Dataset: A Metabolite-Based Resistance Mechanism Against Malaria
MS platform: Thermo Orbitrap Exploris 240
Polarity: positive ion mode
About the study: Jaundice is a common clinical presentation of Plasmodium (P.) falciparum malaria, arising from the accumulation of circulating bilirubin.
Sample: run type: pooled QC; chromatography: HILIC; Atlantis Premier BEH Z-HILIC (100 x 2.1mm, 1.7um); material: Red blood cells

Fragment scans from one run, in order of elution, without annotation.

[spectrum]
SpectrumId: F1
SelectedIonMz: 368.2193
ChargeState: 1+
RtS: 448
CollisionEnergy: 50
Mass|Abund
51.3721|92.6
52.3155|97.2
90.8081|80.4
101.4506|100.0
239.5644|82.6
249.5185|91.1
265.1576|80.9

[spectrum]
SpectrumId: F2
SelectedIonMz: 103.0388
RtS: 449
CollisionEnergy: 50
Mass|Abund
49.9146|43.0
58.0651|44.4
85.0283|57.3
86.0962|100.0
103.0397|55.4

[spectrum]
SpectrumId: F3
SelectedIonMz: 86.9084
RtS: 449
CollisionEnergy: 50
Mass|Abund
42.9927|1.3
84.8830|1.2
86.9085|100.0

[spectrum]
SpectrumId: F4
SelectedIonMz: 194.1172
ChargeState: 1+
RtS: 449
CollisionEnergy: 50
Mass|Abund
47.0103|5.8
58.0648|30.2
107.0490|23.4
135.0438|100.0
194.1176|50.3

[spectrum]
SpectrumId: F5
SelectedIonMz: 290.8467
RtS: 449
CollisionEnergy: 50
Mass|Abund
61.4269|6.9
122.9246|100.0

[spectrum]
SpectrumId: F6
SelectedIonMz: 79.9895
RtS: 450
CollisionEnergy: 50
Mass|Abund
54.3704|97.8
72.7831|100.0

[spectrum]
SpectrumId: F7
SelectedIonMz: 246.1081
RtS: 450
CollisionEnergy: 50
Mass|Abund
57.7858|8.7
60.0808|10.7
66.1539|7.9
84.9111|100.0
229.0822|12.5

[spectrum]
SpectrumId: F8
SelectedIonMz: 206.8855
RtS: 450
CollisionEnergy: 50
Mass|Abund
55.5100|16.7
57.7596|15.3
76.0344|15.8
83.1096|16.1
122.9246|100.0
124.2587|14.6
164.4818|15.8
189.5354|15.0

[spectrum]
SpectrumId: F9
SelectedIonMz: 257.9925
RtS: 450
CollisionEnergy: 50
Mass|Abund
70.8755|100.0
73.5126|77.0

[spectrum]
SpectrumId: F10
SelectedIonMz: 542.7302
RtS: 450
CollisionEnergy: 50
Mass|Abund
83.3100|6.3
115.4106|7.0
122.9245|100.0
206.8856|31.3
452.4857|6.9

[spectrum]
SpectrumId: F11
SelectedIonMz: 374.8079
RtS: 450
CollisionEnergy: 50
Mass|Abund
55.9797|95.0
78.9797|83.4
88.3212|93.9
105.5569|84.1
122.9251|100.0

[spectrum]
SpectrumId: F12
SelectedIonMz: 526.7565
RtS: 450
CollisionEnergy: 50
Mass|Abund
61.8206|23.5
79.5217|24.2
122.9247|100.0
153.8183|22.3
473.1364|28.4

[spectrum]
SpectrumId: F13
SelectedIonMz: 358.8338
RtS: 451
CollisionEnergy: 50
Mass|Abund
69.4088|99.2
95.5127|99.2
219.0463|100.0
250.2439|95.8
311.0450|86.9

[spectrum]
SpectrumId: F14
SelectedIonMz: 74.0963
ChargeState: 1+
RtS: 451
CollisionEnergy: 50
Mass|Abund
46.0651|10.7
74.0964|100.0

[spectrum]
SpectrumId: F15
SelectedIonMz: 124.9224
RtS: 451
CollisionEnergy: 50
Mass|Abund
40.9612|100.0
50.0154|7.0

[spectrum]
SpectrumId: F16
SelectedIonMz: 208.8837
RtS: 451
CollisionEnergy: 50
Mass|Abund
50.1988|82.9
63.0441|91.9
66.0497|73.7
87.8485|78.9
124.9230|100.0

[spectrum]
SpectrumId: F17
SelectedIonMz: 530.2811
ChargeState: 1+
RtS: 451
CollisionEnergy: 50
Mass|Abund
110.0714|100.0
165.0948|30.0
180.1022|33.3
220.1093|35.9
299.1485|25.9
347.1714|28.2
411.7840|27.2
471.0869|28.7
491.5828|30.2

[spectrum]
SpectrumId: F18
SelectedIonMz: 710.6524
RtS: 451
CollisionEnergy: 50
Mass|Abund
122.9242|100.0
156.1988|10.5
206.8857|64.9
287.8266|11.5

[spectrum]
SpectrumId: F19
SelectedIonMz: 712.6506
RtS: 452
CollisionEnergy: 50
Mass|Abund
122.9242|100.0
206.8857|43.2
208.8827|19.9
315.9900|16.2
330.0608|14.8
478.9388|15.3

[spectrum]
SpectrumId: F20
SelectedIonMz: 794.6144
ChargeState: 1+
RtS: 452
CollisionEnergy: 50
Mass|Abund
122.9246|100.0
129.8858|11.5
147.1393|10.4
206.8866|55.0
290.8476|28.5
336.3192|8.4
792.5992|8.8

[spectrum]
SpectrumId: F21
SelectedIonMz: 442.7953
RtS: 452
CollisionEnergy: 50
Mass|Abund
63.3017|63.4
65.1126|65.9
67.0874|70.0
95.3701|67.1
122.9245|100.0
228.4320|88.3
398.9630|71.9

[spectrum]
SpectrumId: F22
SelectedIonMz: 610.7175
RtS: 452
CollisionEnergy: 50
Mass|Abund
71.5697|77.2
89.8999|82.8
182.6846|100.0
271.8105|87.7
440.8949|89.9

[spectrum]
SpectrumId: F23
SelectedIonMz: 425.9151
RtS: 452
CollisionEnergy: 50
Mass|Abund
54.8641|53.3
82.3796|53.6
94.3876|78.6
102.1496|53.7
105.6953|54.2
167.7108|54.8
214.6538|64.1
257.5316|53.0
257.9934|100.0
307.4491|59.3

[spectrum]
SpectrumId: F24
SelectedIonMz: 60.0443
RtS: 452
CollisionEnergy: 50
Mass|Abund
42.0337|1.3
43.0178|35.9
46.6429|1.0
56.0373|1.4
60.0443|100.0

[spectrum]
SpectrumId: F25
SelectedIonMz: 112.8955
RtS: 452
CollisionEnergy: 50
Mass|Abund
70.0651|100.0
84.9438|17.3
96.0808|92.1
112.8962|40.4

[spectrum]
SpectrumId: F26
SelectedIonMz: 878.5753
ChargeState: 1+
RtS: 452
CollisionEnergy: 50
Mass|Abund
122.9245|100.0
206.8860|66.0
290.8477|34.2
509.3173|9.7
656.1605|10.2

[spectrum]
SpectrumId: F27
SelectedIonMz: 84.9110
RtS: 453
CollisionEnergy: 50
Mass|Abund
40.9829|3.8
41.8822|3.6
84.9112|100.0

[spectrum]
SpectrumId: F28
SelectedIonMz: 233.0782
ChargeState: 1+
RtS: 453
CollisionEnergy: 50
Mass|Abund
207.3707|87.5
210.6145|100.0

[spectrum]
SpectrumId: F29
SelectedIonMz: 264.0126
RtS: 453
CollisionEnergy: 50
Mass|Abund
52.8006|100.0
53.3889|90.3
56.9627|94.7
57.3239|86.0
63.6476|89.8
72.5887|91.9
131.2850|96.7
201.8599|94.6
231.4404|96.8

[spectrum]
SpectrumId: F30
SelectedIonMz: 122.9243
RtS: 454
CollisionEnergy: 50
Mass|Abund
73.9486|14.0
76.0944|45.4
80.0496|28.0
122.9241|100.0

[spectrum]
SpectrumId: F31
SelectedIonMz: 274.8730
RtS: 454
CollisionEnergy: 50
Mass|Abund
113.7909|34.3
122.9250|100.0
133.9451|34.3
140.6363|36.0
185.7678|29.8
217.3099|35.5

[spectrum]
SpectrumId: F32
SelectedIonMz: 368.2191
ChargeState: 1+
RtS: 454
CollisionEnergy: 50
Mass|Abund
50.5459|100.0
86.0962|93.0
120.1063|85.9
220.1847|88.0
294.4846|88.5

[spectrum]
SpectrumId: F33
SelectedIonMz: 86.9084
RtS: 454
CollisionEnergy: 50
Mass|Abund
41.5273|16.1
49.8387|17.2
74.3976|16.9
86.9082|100.0

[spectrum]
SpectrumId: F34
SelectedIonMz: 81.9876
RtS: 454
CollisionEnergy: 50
Mass|Abund
40.9612|100.0
42.3489|10.6
44.5595|11.0
44.7922|10.1
46.6082|10.7
52.0401|10.4
75.4116|11.7

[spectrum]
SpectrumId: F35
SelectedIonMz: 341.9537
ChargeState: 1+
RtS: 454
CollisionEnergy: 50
Mass|Abund
50.8374|100.0
58.4123|78.4
61.8661|87.0
63.5904|82.2
163.2779|85.6
215.6313|92.6

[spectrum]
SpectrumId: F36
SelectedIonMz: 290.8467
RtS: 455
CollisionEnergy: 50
Mass|Abund
122.9244|100.0

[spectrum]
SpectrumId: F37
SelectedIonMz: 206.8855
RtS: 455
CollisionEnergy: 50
Mass|Abund
50.1199|2.2
51.3683|2.2
122.9244|100.0

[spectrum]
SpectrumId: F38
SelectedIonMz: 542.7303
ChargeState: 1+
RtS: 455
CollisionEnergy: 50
Mass|Abund
122.9245|100.0
206.8859|41.2
206.9090|2.7
290.8492|2.7

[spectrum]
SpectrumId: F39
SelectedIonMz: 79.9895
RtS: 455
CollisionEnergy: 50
Mass|Abund
54.9160|100.0

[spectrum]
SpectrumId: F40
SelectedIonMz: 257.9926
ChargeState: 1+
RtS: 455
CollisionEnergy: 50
Mass|Abund
71.4030|92.0
73.6411|100.0
87.6563|78.8
91.0277|77.9
91.3017|83.2
178.4139|90.3
235.9704|88.3

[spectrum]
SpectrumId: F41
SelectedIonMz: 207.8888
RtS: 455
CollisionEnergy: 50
Mass|Abund
46.9911|80.2
55.0440|72.9
122.9243|100.0
139.1512|93.6
166.8621|74.2

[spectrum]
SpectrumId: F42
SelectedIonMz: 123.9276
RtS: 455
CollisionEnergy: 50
Mass|Abund
59.7010|84.1
64.0671|87.0
73.8159|100.0
99.2522|91.0

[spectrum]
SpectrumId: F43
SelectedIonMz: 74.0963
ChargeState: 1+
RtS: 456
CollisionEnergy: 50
Mass|Abund
46.0650|10.4
74.0964|100.0

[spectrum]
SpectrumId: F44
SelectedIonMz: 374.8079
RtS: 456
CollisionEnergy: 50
Mass|Abund
53.6739|5.6
53.7783|6.2
58.3920|5.0
74.3316|5.2
122.9244|100.0
186.4479|5.3
206.8851|9.9

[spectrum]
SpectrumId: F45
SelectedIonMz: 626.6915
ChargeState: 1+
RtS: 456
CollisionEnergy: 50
Mass|Abund
84.0553|4.1
122.9245|100.0
206.8859|47.8
290.8483|9.6

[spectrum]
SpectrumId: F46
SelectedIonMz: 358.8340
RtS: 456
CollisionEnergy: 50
Mass|Abund
62.6992|97.5
98.6454|99.6
106.3030|95.4
136.7226|94.8
176.6798|95.2
213.2803|94.8
300.6388|100.0

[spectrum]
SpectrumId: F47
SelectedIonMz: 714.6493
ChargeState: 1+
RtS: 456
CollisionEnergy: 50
Mass|Abund
122.9248|100.0
124.9224|43.7
131.0494|25.2
208.8830|33.6
210.2284|24.0
292.8468|26.2
432.3134|24.1

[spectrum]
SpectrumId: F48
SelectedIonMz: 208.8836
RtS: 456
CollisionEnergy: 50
Mass|Abund
55.9303|7.4
66.0748|7.7
115.0310|7.2
122.9242|66.6
124.8447|7.5
124.9224|100.0
169.2148|7.7

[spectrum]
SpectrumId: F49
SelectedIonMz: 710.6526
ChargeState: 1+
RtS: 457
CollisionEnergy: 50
Mass|Abund
122.9243|100.0
206.8859|60.5
207.2100|3.5
290.8466|14.1
339.3592|3.9

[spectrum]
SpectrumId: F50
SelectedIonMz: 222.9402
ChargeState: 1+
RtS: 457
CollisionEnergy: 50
Mass|Abund
56.8538|82.4
57.1422|100.0
90.3446|82.8
151.9506|85.2

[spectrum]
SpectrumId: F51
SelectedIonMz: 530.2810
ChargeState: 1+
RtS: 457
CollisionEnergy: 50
Mass|Abund
83.0655|67.7
100.9542|78.5
110.0715|100.0
150.0065|65.0
220.1081|80.9
304.2055|80.5
377.0695|64.8

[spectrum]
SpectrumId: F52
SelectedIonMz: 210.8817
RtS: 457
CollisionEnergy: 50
Mass|Abund
100.8470|84.9
131.6963|100.0
166.2160|88.9

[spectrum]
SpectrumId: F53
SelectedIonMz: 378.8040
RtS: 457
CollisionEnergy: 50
Mass|Abund
165.9636|95.2
180.1750|78.1
197.1637|95.9
374.6601|100.0

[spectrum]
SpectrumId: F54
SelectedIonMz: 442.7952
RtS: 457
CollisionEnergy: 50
Mass|Abund
51.7757|69.8
72.2497|63.9
94.4967|75.6
95.9778|64.5
103.3368|62.4
106.4197|70.3
122.9255|100.0
141.6859|65.1
182.5548|64.0
190.6545|69.0

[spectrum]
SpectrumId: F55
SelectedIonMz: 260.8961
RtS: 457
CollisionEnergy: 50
Mass|Abund
50.4168|91.0
87.1259|75.6
94.9690|84.3
129.6754|76.6
217.1395|100.0

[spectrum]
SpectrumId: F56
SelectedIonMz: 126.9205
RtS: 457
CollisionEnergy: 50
Mass|Abund
40.9612|100.0
42.2480|12.9
58.1070|13.8
58.5561|12.2
63.8758|13.8
75.4316|13.0
107.0139|15.3
120.6276|13.6

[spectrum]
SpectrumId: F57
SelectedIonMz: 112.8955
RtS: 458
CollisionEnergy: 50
Mass|Abund
49.9022|38.6
70.0653|94.4
96.0811|100.0
112.8961|95.8

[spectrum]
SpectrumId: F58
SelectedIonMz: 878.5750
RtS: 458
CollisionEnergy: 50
Mass|Abund
122.9245|100.0
186.7869|3.2
206.8859|48.8
290.8471|36.1
366.7471|3.5
478.5757|4.1

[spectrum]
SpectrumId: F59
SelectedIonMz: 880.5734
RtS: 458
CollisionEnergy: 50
Mass|Abund
122.9246|100.0
124.9228|18.3
206.8853|39.1
208.8842|11.0
290.8479|25.3
292.8470|16.3
298.8160|4.9
512.0154|4.7
861.4635|5.0

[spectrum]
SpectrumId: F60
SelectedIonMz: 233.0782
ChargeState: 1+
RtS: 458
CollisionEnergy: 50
Mass|Abund
66.1070|78.8
145.1171|65.3
169.4581|71.9
209.6006|100.0
228.4320|74.8

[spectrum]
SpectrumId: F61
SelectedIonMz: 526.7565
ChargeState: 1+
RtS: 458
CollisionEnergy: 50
Mass|Abund
61.2792|31.4
75.2518|29.8
96.9623|28.0
122.9246|100.0
195.6972|34.6
228.4295|35.3
280.1186|30.0

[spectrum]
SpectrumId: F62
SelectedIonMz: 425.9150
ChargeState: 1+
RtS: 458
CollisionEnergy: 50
Mass|Abund
59.6153|45.3
66.9690|49.2
94.0963|47.0
122.2321|45.6
123.3687|50.2
249.4929|50.0
257.9935|100.0
333.4337|50.6

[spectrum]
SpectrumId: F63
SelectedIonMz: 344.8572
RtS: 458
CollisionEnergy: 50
Mass|Abund
51.6976|78.0
54.7708|93.7
67.0085|78.4
68.8846|92.4
83.5322|93.2
83.8545|96.5
94.5379|91.2
209.8156|100.0

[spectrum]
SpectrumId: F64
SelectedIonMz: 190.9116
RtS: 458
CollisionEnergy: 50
Mass|Abund
49.3180|86.1
81.5109|82.1
96.8821|87.1
102.1128|90.0
108.7955|82.8
146.6173|100.0

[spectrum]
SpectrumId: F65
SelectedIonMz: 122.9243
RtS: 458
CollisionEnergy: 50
Mass|Abund
60.9684|16.3
76.0945|29.2
94.9296|18.8
122.9242|100.0

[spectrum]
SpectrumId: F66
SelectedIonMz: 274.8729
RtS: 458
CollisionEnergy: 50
Mass|Abund
68.3418|24.3
93.9225|23.4
122.9246|100.0
266.0413|22.0

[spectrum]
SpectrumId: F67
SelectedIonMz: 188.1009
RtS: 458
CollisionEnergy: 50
Mass|Abund
57.0817|39.1
75.9835|37.7
97.0749|40.3
125.0695|72.9
129.0645|61.1
142.0957|100.0
149.1179|36.5
172.0760|41.2

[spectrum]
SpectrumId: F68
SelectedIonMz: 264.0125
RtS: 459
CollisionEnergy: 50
Mass|Abund
72.8914|100.0
85.0285|98.7
95.2426|76.4
96.6355|80.2
103.4339|86.4
159.9679|83.4

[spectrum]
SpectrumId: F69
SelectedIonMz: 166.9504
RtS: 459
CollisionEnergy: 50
Mass|Abund
42.0267|86.3
45.4880|100.0
53.1913|95.3
70.6008|95.9
78.2352|96.6
78.9091|98.1

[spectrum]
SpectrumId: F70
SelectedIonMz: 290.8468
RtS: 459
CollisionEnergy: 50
Mass|Abund
122.9244|100.0

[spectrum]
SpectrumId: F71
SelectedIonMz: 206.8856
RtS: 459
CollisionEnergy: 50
Mass|Abund
122.9244|100.0

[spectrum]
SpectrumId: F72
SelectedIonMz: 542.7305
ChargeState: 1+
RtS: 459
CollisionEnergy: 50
Mass|Abund
122.9245|100.0
206.8859|38.4
290.8475|2.4

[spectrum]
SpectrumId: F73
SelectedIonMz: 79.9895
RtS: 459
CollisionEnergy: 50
Mass|Abund
43.4939|100.0
68.9602|89.7

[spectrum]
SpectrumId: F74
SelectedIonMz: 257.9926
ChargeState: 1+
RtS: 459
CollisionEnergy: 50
Mass|Abund
114.3468|91.7
128.5886|84.3
143.3833|95.1
143.7939|85.7
144.8484|90.4
167.9542|94.9
199.3976|89.3
245.9047|100.0

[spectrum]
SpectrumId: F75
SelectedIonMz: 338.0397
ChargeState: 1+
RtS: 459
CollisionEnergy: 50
Mass|Abund
51.3589|78.6
63.5569|96.5
70.5280|96.8
71.2098|89.3
80.4891|87.2
103.0449|78.0
107.7784|100.0
109.3872|99.1

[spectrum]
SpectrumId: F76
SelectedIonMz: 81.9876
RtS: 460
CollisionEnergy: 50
Mass|Abund
40.9612|100.0
49.2872|7.1
70.3195|6.7

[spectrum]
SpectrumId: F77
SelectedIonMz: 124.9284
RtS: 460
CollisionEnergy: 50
Mass|Abund
40.9612|100.0

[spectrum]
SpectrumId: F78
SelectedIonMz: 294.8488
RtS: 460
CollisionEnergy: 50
Mass|Abund
52.9555|8.1
122.9247|22.1
124.9223|100.0
126.9094|9.0
126.9210|28.1

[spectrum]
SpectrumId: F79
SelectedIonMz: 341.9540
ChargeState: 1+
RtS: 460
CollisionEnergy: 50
Mass|Abund
75.5828|98.1
112.6396|95.1
118.3046|100.0

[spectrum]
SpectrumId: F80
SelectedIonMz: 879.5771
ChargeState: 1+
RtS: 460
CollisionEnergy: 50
Mass|Abund
122.9242|100.0
206.8860|52.6
225.8434|11.3
290.8473|12.9

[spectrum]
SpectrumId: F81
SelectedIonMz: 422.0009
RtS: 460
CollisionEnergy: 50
Mass|Abund
98.1667|100.0
263.4914|99.8

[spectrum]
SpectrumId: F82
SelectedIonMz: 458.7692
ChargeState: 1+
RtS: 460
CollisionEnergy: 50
Mass|Abund
122.9244|100.0
206.8857|22.0

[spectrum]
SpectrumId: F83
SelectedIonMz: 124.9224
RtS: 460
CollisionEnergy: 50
Mass|Abund
40.9612|100.0
124.9225|2.7

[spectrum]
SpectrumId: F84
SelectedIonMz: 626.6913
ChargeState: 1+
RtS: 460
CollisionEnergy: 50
Mass|Abund
122.9244|100.0
206.8614|2.0
206.8858|49.5
290.8469|6.8

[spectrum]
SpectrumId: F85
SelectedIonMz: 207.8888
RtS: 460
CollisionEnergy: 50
Mass|Abund
69.2704|57.5
79.7398|81.0
114.1649|63.2
122.9245|70.8
123.9283|100.0
162.1555|77.2

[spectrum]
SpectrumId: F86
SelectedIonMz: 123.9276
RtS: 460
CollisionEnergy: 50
Mass|Abund
50.7754|76.5
55.2851|76.6
69.7612|82.9
85.5964|100.0
100.1852|86.8
107.6282|83.5

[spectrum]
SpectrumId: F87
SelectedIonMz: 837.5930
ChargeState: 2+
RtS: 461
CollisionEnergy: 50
Mass|Abund
206.8846|68.6
228.4269|100.0
242.3576|67.6
308.1862|75.9

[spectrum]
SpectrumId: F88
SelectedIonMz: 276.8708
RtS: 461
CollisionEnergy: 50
Mass|Abund
52.0307|87.9
59.8320|91.5
63.0624|91.3
68.5726|88.7
77.8065|91.2
151.3954|100.0

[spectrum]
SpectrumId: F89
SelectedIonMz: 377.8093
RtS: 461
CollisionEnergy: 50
Mass|Abund
58.8604|100.0
110.3498|89.7
129.0866|99.1
337.5949|91.1

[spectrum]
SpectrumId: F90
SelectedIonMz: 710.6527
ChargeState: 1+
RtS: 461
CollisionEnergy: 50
Mass|Abund
122.9244|100.0
206.8856|59.0
290.8464|20.7

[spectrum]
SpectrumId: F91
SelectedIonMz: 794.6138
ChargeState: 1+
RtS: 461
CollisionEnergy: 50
Mass|Abund
122.9244|100.0
206.8857|56.0
290.8469|22.4

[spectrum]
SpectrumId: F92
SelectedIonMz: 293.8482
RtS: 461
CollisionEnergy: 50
Mass|Abund
122.9243|100.0
124.9231|80.9
149.1380|43.0
269.1551|39.2

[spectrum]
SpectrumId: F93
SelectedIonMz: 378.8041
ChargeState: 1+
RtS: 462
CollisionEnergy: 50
Mass|Abund
62.3106|60.2
90.4079|74.7
124.9228|100.0
150.0598|62.6
242.7979|69.7

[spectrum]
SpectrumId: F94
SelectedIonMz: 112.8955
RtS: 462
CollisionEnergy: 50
Mass|Abund
48.9981|32.2
66.9375|31.2
70.0652|100.0
91.0631|28.4
91.9350|32.3
96.0808|41.9
112.8963|90.1

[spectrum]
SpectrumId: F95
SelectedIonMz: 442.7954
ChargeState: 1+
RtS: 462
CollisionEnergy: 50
Mass|Abund
53.5616|45.5
78.7390|50.8
83.1782|42.3
84.5310|41.9
122.9244|100.0
159.7043|47.9
195.9837|48.1

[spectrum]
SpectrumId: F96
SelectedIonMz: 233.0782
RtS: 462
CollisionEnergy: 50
Mass|Abund
67.5151|78.7
73.0096|89.6
75.3927|92.8
76.2031|100.0
218.6462|83.4
220.0445|95.2

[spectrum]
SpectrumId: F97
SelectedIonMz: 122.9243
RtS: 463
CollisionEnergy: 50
Mass|Abund
53.9181|14.5
94.9301|19.6
122.9245|100.0

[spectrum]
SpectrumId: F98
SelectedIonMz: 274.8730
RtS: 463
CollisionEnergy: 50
Mass|Abund
53.4925|23.0
67.4557|25.2
71.9923|26.6
75.0735|24.1
122.9246|100.0

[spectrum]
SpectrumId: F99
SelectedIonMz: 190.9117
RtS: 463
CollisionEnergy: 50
Mass|Abund
46.1969|92.7
103.0275|100.0
132.0282|95.8

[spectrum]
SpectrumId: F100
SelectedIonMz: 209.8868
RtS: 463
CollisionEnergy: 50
Mass|Abund
55.7418|85.5
68.7797|91.8
76.9214|83.3
89.5297|94.4
100.3915|82.8
122.3799|100.0
196.5289|79.9

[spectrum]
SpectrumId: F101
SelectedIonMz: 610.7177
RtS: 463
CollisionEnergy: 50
Mass|Abund
81.2542|98.7
109.4942|97.6
144.6316|85.3
172.5752|93.2
271.0684|88.7
276.5059|100.0
357.2969|98.4

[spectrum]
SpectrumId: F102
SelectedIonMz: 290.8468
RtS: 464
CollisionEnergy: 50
Mass|Abund
122.9244|100.0

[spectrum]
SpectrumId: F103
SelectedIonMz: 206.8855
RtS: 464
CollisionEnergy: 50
Mass|Abund
60.8997|2.0
122.9244|100.0

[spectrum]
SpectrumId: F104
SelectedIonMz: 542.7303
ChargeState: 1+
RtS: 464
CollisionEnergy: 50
Mass|Abund
122.9244|100.0
206.8857|40.9

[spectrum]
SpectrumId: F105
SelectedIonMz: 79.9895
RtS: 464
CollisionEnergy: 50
Mass|Abund
50.1847|94.0
51.2926|100.0
55.7545|87.9
66.5684|86.0
69.0152|84.3

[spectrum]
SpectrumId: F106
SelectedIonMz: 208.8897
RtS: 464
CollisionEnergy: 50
Mass|Abund
55.8816|5.5
56.3781|6.1
62.1449|6.0
80.3453|5.4
122.5447|6.7
122.9243|56.9
124.9224|100.0
134.6286|5.6
187.3335|5.2

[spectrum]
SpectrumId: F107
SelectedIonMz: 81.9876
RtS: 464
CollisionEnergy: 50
Mass|Abund
40.9612|100.0
54.7845|7.8
74.0925|6.5
74.4250|6.8

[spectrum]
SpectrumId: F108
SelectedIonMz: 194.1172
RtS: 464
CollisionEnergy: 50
Mass|Abund
46.9861|62.7
135.0440|100.0
194.1185|57.8

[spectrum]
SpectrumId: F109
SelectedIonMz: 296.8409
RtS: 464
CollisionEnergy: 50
Mass|Abund
52.6002|81.1
52.8618|82.4
85.7675|79.2
96.1478|94.3
116.7020|100.0
124.3401|85.3
246.5847|96.4

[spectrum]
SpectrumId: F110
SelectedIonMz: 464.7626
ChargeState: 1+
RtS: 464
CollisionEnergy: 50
Mass|Abund
59.0343|84.5
78.2553|83.5
80.2656|80.3
82.5533|74.1
94.8508|100.0
320.5675|91.6

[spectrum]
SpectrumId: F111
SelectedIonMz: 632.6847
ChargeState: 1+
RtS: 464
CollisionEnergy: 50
Mass|Abund
67.1140|82.0
70.1547|92.7
72.7445|85.5
109.5856|82.7
177.1671|92.0
243.5079|96.2
514.4017|100.0

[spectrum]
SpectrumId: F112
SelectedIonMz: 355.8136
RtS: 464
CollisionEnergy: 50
Mass|Abund
54.3708|90.4
60.4474|100.0
79.4636|84.0
123.1684|82.1
196.6664|97.2

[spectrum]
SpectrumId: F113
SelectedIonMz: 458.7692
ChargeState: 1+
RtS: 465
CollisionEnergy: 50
Mass|Abund
122.9244|100.0
206.8859|23.1

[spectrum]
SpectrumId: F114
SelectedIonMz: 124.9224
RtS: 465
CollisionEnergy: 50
Mass|Abund
40.9612|100.0
124.9230|2.4

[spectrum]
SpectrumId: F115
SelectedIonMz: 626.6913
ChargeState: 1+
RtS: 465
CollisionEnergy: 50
Mass|Abund
110.1247|3.0
122.9245|100.0
206.8859|45.9
290.8472|6.5

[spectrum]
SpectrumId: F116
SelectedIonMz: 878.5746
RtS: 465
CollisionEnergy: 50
Mass|Abund
122.9244|100.0
206.8857|54.2
290.8474|40.1
594.3564|4.6
867.9261|3.9

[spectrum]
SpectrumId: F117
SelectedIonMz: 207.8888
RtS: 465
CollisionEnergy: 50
Mass|Abund
56.8655|87.8
68.1432|95.1
69.6981|88.5
118.5231|100.0
132.6153|82.3

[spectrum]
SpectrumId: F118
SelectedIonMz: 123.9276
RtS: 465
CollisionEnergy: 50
Mass|Abund
50.8115|100.0
57.7465|89.2
98.7153|96.3
